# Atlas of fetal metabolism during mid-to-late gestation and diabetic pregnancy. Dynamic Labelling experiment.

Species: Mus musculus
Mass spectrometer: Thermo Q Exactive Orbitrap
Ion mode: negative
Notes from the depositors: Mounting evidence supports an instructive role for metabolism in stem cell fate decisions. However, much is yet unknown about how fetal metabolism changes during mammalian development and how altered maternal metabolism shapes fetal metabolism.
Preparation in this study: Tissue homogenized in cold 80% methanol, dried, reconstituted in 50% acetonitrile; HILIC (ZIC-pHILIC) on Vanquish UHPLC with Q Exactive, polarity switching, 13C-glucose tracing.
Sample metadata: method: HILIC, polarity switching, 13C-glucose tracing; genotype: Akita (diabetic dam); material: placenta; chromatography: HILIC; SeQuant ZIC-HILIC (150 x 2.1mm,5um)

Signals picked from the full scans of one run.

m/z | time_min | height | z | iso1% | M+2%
122.0343 | 7.46 | 3.7e4 | - | - | -
150.0384 | 7.46 | 3.6e4 | - | - | -
468.1274 | 7.46 | 3.2e4 | - | - | -
281.0867 | 7.46 | 3.2e4 | - | - | -
176.9346 | 7.46 | 2.7e4 | - | - | -
215.0456 | 7.46 | 2.3e4 | - | - | -
170.0809 | 7.46 | 1.8e4 | - | - | -
295.0189 | 7.52 | 1.3e5 | - | - | -
204.9120 | 7.52 | 1.1e5 | - | - | -
310.9929 | 7.52 | 5.6e4 | - | - | -
115.0490 | 7.52 | 5.6e4 | - | - | -
190.0166 | 7.52 | 5.1e4 | - | - | -
250.0923 | 7.52 | 4.4e4 | - | - | -
144.9740 | 7.52 | 3.7e4 | - | - | -
260.8789 | 7.52 | 3.7e4 | - | - | -
144.0763 | 7.52 | 3.7e4 | - | - | -
326.8504 | 7.52 | 2.2e4 | - | - | -
316.0332 | 7.52 | 1.9e4 | - | - | -
169.1220 | 7.52 | 1.9e4 | - | - | -
173.0814 | 7.52 | 1.7e4 | - | - | -
294.1780 | 7.52 | 1.4e4 | - | - | -
168.0417 | 7.57 | 1.2e5 | - | - | -
152.0104 | 7.57 | 1.0e5 | - | - | -
95.9604 | 7.57 | 7.2e4 | - | - | -
118.9501 | 7.57 | 6.6e4 | - | - | -
180.9506 | 7.57 | 4.2e4 | - | - | -
136.9608 | 7.57 | 3.8e4 | - | - | -
260.0062 | 7.57 | 3.6e4 | - | - | -
280.0347 | 7.57 | 2.5e4 | - | - | -
98.9724 | 7.57 | 2.2e4 | - | - | -
156.0112 | 7.57 | 1.5e4 | - | - | -
557.0781 | 7.57 | 1.3e4 | - | - | -
194.0034 | 7.62 | 1.1e5 | - | - | -
288.0521 | 7.62 | 1.0e5 | - | - | -
337.0768 | 7.62 | 8.8e4 | - | - | -
229.0819 | 7.62 | 7.7e4 | - | - | -
382.5489 | 7.62 | 6.1e4 | - | - | -
259.9755 | 7.62 | 5.3e4 | - | - | -
275.9494 | 7.62 | 5.0e4 | - | - | -
244.0322 | 7.62 | 3.5e4 | - | - | -
306.0491 | 7.62 | 3.3e4 | - | - | -
315.0405 | 7.62 | 2.4e4 | - | - | -
144.1097 | 7.62 | 2.1e4 | - | - | -
199.1326 | 7.62 | 1.3e4 | - | - | -
174.0152 | 7.68 | 1.5e5 | - | - | -
480.1817 | 7.68 | 8.0e4 | 1 | 24 | -
316.1138 | 7.68 | 7.7e4 | - | - | -
308.0977 | 7.68 | 5.9e4 | - | - | -
356.1063 | 7.68 | 3.9e4 | - | - | -
239.0155 | 7.73 | 1.4e5 | - | - | -
244.9048 | 7.73 | 8.6e4 | - | - | -
192.9868 | 7.73 | 8.3e4 | - | - | -
120.0110 | 7.73 | 5.3e4 | - | - | -
310.8766 | 7.73 | 4.6e4 | - | - | -
258.0586 | 7.73 | 3.1e4 | - | - | -
260.9979 | 7.73 | 2.8e4 | - | - | -
178.9327 | 7.73 | 2.4e4 | - | - | -
313.0519 | 7.73 | 2.0e4 | - | - | -
196.0689 | 7.78 | 1.7e5 | - | - | -
211.0001 | 7.78 | 1.7e5 | - | - | -
228.9308 | 7.78 | 8.3e4 | - | - | -
580.0438 | 7.78 | 7.7e4 | - | - | -
188.9380 | 7.78 | 5.8e4 | - | - | -
498.0414 | 7.78 | 3.6e4 | - | - | -
329.0292 | 7.78 | 3.1e4 | - | - | -
212.0430 | 7.78 | 3.0e4 | - | - | -
174.9534 | 7.78 | 2.7e4 | - | - | -
157.0604 | 7.78 | 2.7e4 | - | - | -
198.9530 | 7.78 | 2.3e4 | - | - | -
350.8688 | 7.78 | 2.1e4 | - | - | -
206.9487 | 7.78 | 1.9e4 | - | - | -
184.9666 | 7.78 | 1.7e4 | - | - | -
134.9717 | 7.78 | 1.7e4 | - | - | -
236.1042 | 7.78 | 1.4e4 | - | - | -
312.1710 | 7.78 | 1.3e4 | - | - | -
253.9052 | 7.78 | 1.3e4 | - | - | -
103.0386 | 7.84 | 1.5e5 | - | - | -
150.0328 | 7.84 | 1.3e5 | - | - | -
268.0852 | 7.84 | 1.2e5 | - | - | -
298.0228 | 7.84 | 9.3e4 | - | - | -
525.0536 | 7.84 | 9.1e4 | - | - | -
571.0798 | 7.84 | 9.0e4 | - | - | -
171.0397 | 7.84 | 7.6e4 | - | - | -
445.9732 | 7.84 | 6.6e4 | - | - | -
530.1035 | 7.84 | 6.3e4 | - | - | -
173.0917 | 7.84 | 5.9e4 | - | - | -
459.9884 | 7.84 | 4.8e4 | - | - | -
670.1636 | 7.84 | 3.3e4 | - | - | -
615.0440 | 7.84 | 2.9e4 | - | - | -
533.1032 | 7.84 | 2.5e4 | - | - | -
230.0213 | 7.84 | 2.1e4 | - | - | -
258.9202 | 7.84 | 2.0e4 | - | - | -
116.0451 | 7.89 | 1.8e5 | - | - | -
99.0073 | 7.89 | 1.7e5 | - | - | -
345.0092 | 7.89 | 1.5e5 | - | - | -
648.1971 | 7.89 | 7.5e4 | 1 | 32 | -
348.1398 | 7.89 | 6.0e4 | - | - | -
120.0279 | 7.89 | 5.8e4 | - | - | -
162.9589 | 7.89 | 5.6e4 | - | - | -
140.9767 | 7.89 | 5.5e4 | - | - | -
